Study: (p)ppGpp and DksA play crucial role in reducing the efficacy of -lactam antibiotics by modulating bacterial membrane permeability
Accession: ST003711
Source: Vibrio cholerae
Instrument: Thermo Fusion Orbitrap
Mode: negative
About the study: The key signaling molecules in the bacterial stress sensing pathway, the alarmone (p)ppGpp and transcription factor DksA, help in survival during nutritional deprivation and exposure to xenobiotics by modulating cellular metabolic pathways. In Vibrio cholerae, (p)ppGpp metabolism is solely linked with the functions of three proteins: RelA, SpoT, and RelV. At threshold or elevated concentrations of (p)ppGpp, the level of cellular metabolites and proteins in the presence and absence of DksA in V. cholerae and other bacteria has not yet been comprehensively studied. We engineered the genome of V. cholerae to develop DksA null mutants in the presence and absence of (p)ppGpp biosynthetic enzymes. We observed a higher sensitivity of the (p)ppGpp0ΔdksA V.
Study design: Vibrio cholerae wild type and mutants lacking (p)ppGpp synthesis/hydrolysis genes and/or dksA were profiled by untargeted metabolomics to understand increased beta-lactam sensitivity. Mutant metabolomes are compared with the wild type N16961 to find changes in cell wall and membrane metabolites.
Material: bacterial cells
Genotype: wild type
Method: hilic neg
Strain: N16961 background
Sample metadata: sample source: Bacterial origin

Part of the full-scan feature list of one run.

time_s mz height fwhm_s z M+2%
372 516.0542 2.7e4 9 - -
372 305.0281 2.4e4 9 - -
372 535.5863 1.9e4 7 - -
372 401.0258 1.7e4 9 - -
372 493.0268 1.6e4 7 - -
372 693.1194 1.5e4 9 - -
372 554.0098 1.4e4 7 - -
372 253.0096 1.1e4 7 - -
372 242.9234 1.0e4 7 - -
372 428.0591 9.8e3 9 - -
372 542.0101 8.4e3 11 - -
372 553.0476 8.3e3 9 - -
372 304.1152 7.9e3 9 - -
374 165.0193 5.0e4 37 - -
374 243.0988 3.8e4 9 - -
374 318.5119 3.6e4 9 - -
374 268.9836 3.1e4 18 - -
374 257.0070 3.0e4 19 - -
374 244.9391 2.6e4 9 - -
374 360.9847 2.6e4 9 - -
374 482.1024 2.5e4 9 - -
374 230.5299 2.1e4 7 - -
374 329.0306 2.0e4 11 - -
374 334.1258 1.8e4 9 - -
374 135.8947 1.4e4 25 - -
374 266.9679 1.3e4 16 - -
374 396.9612 1.2e4 12 - -
374 638.0309 1.2e4 7 - -
374 442.0526 1.1e4 7 - -
374 462.0669 8.9e3 14 - -
374 384.0117 8.7e3 7 - -
374 398.0262 8.1e3 14 - -
374 302.9447 7.6e3 7 - -
374 136.9644 7.0e3 30 - -
374 153.9910 6.7e3 11 - -
374 127.0763 5.1e3 53 - -
374 500.1515 5.0e3 11 - -
375 283.0704 3.9e4 7 - -
375 213.0881 3.7e4 7 - -
375 306.0498 3.4e4 11 - -
375 347.0400 1.8e4 11 - -
375 220.9710 1.5e4 53 - -
375 273.1207 1.5e4 7 - -
375 164.0386 1.4e4 7 - -
375 171.0774 8.3e3 12 - -
375 191.1077 7.2e3 60 - -
375 290.0997 6.7e3 12 - -
375 509.1565 5.4e3 26 - -
375 130.0508 5.1e3 46 - -
377 201.0881 4.6e4 9 - -
377 431.0364 3.1e4 9 - -
377 127.0512 2.6e4 9 - -
377 334.9525 2.3e4 9 - -
377 606.0859 2.1e4 7 - -
377 341.0255 1.9e4 11 - -
377 468.9922 1.8e4 7 - -
377 361.0669 1.6e4 11 - -
377 320.1101 1.6e4 9 - -
377 429.0206 1.4e4 9 - -
377 241.0121 1.3e4 11 - -
377 489.0419 1.3e4 7 - -
377 430.9323 1.1e4 7 - -
377 342.9839 1.1e4 9 - -
377 225.0994 1.0e4 7 - -
377 316.9813 8.8e3 9 - -
377 203.0673 7.9e3 11 - -
377 364.9448 7.8e3 11 - -
377 222.9681 7.5e3 48 - -
377 555.9212 7.3e3 12 - -
377 245.0334 5.7e3 30 - -
379 519.0525 4.7e4 7 1 -
379 289.0332 3.0e4 14 - -
379 136.8916 2.7e4 60 - -
379 326.9890 2.3e4 14 - -
379 145.0981 2.3e4 12 - -
379 557.0084 2.1e4 7 - -
379 402.9951 2.0e4 21 - -
379 481.9887 1.4e4 18 - -
379 306.9394 1.3e4 12 - -
379 243.0390 1.1e4 7 - -
379 358.0547 9.6e3 9 - -
379 470.8854 9.5e3 7 - -
379 401.0159 7.7e3 25 - -
379 452.9141 7.7e3 9 - -
379 579.9657 7.4e3 16 - -
379 363.0480 6.7e3 7 - -
379 476.9584 6.6e3 12 - -
379 171.8742 6.2e3 64 - -
379 415.0050 6.1e3 7 - -
379 435.9831 5.8e3 7 - -
381 492.9325 4.2e4 9 - -
381 113.0355 3.9e4 9 - -
381 420.0218 3.4e4 11 - -
381 179.0560 3.1e4 9 - -
381 475.1307 3.1e4 7 - -
381 404.1048 2.9e4 9 - -
381 285.0860 2.7e4 5 - -
381 221.0667 2.5e4 9 - -
381 387.1146 2.4e4 12 - -
381 114.0195 2.1e4 12 - -
381 601.1391 2.0e4 7 - -
381 400.0068 1.7e4 11 - -
381 468.8881 1.7e4 9 - -
381 421.0058 1.5e4 11 - -
381 454.9767 1.5e4 12 - -
381 229.0232 1.5e4 7 - -
381 378.9815 1.3e4 12 - -
381 184.9856 1.3e4 18 - -
381 554.3071 1.2e4 11 - -
381 457.9775 1.2e4 9 - -
381 497.9839 1.2e4 9 - -
381 143.0348 1.2e4 5 - -
381 513.0186 1.2e4 7 - -
381 499.1074 1.2e4 12 - -
381 513.1229 1.1e4 7 - -
381 654.9861 1.1e4 7 - -
381 199.0013 9.8e3 14 - -
381 604.8215 9.6e3 9 - -
381 514.9143 8.8e3 9 - -
381 281.0888 7.9e3 9 - -
381 404.9164 6.9e3 27 - -
381 442.8722 6.8e3 9 - -
381 306.9607 5.7e3 23 - -
381 151.0400 5.7e3 62 - -
381 204.9788 5.6e3 7 - -
381 236.9573 5.3e3 11 - -
383 611.1451 4.2e4 7 - -
383 426.0224 3.6e4 28 - -
383 214.8919 2.3e4 14 - -
383 266.0705 2.2e4 9 - -
383 530.8883 2.1e4 11 - -
383 385.0656 1.9e4 11 - -
383 537.0631 1.8e4 7 - -
383 575.0192 1.6e4 7 - -
383 628.8654 1.3e4 9 - -
383 460.0279 1.2e4 7 - -
383 590.9098 1.2e4 11 - -
383 180.0877 1.2e4 11 - -
383 666.8219 1.2e4 9 - -
383 98.9737 1.0e4 16 - -
383 198.0173 9.6e3 12 - -
383 312.8691 9.5e3 14 - -
383 166.9750 5.9e3 18 - -
383 649.1012 5.9e3 11 - -
384 131.0825 3.5e4 9 - -
384 466.8123 3.2e4 14 - -
384 178.9726 3.0e4 27 - -
384 312.0258 2.7e4 7 - -
384 564.7894 1.5e4 12 - -
384 640.7015 1.4e4 11 - -
384 174.9469 1.2e4 14 - -
384 95.0249 7.9e3 69 - -
384 586.7715 6.5e3 12 - -
384 213.1497 6.3e3 51 - -
386 368.8354 4.8e4 20 - -
386 292.9238 2.9e4 20 - -
386 428.8567 2.7e4 25 - -
386 504.7683 2.4e4 11 - -
386 352.8617 1.9e4 46 - -
386 180.9309 1.7e4 20 - -
386 498.1611 1.6e4 9 - -
386 602.7454 1.5e4 9 - -
386 216.9285 1.3e4 14 - -
386 450.8386 1.1e4 43 - -
386 373.2096 6.6e3 16 - -
386 624.7274 6.4e3 12 - -
386 92.0252 6.3e3 50 - -
386 164.0211 5.9e3 28 - -
386 198.9179 5.9e3 16 - -
386 294.1793 5.8e3 60 - -
386 526.7501 5.8e3 14 - -
386 402.0112 5.5e3 16 - -
386 246.9503 5.0e3 20 - -
386 506.7662 4.9e3 12 - -
388 389.1680 3.9e4 9 - -
388 314.9057 2.6e4 27 - -
388 442.7681 2.5e4 20 - -
388 289.1156 2.1e4 7 - -
388 578.7010 1.7e4 12 - -
388 426.7940 1.5e4 21 - -
388 488.7944 1.4e4 12 - -
388 268.8794 1.3e4 27 - -
388 332.8778 1.1e4 23 - -
388 406.7914 1.1e4 16 - -
388 196.9447 1.0e4 23 - -
388 439.0965 9.3e3 7 - -
388 580.6982 9.3e3 14 - -
388 180.8399 9.1e3 30 - -
388 562.7270 8.7e3 21 - -
388 464.7500 8.6e3 20 - -
388 288.8246 8.3e3 20 - -
388 430.8549 8.0e3 21 - -
388 350.8247 7.9e3 12 - -
388 276.9499 7.1e3 37 - -
388 542.7242 6.4e3 12 - -
388 466.7475 6.1e3 11 - -
388 185.0819 5.9e3 41 - -
388 234.9006 5.5e3 20 - -
388 112.0402 5.4e3 21 - -
388 197.9211 5.2e3 16 - -
